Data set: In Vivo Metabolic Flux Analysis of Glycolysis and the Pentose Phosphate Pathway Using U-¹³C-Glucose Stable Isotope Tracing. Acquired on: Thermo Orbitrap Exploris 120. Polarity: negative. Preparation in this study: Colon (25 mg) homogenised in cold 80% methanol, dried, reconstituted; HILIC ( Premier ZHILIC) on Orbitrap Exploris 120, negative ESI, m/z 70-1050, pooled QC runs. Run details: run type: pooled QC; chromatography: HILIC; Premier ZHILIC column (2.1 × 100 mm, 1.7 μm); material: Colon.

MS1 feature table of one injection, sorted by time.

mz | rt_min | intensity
632.2144 | 4.96 | 4.5e4
550.2366 | 4.96 | 4.4e4
634.0686 | 4.96 | 4.1e4
807.9786 | 4.96 | 4.0e4
421.0653 | 4.96 | 3.8e4
1011.1196 | 4.96 | 3.7e4
478.0260 | 4.96 | 3.6e4
1007.1058 | 4.96 | 3.5e4
827.9398 | 4.96 | 3.4e4
687.1557 | 4.96 | 3.3e4
995.1461 | 4.96 | 3.2e4
989.1407 | 4.96 | 3.2e4
1030.0866 | 4.96 | 3.1e4
830.9599 | 4.96 | 3.0e4
400.0795 | 4.97 | 8.3e4
434.0176 | 4.97 | 4.4e4
455.9991 | 4.97 | 4.3e4
416.0538 | 4.97 | 4.1e4
408.1623 | 4.98 | 1.1e5
844.1154 | 5.02 | 6.6e4
434.9721 | 5.02 | 3.5e4
860.0906 | 5.02 | 3.1e4
822.1337 | 5.03 | 3.3e5
660.2116 | 5.03 | 8.6e4
447.9260 | 5.03 | 8.3e4
590.0076 | 5.03 | 7.4e4
605.9814 | 5.03 | 7.1e4
761.0151 | 5.03 | 7.1e4
631.0668 | 5.03 | 5.0e4
742.1680 | 5.03 | 4.8e4
800.2688 | 5.03 | 4.8e4
536.2213 | 5.03 | 3.4e4
809.1174 | 5.03 | 3.4e4
1028.4519 | 5.03 | 3.3e4
624.9433 | 5.03 | 3.2e4
508.0041 | 5.04 | 2.1e5
718.2163 | 5.04 | 1.6e5
507.0061 | 5.04 | 1.3e5
549.0640 | 5.04 | 1.2e5
960.0967 | 5.04 | 1.1e5
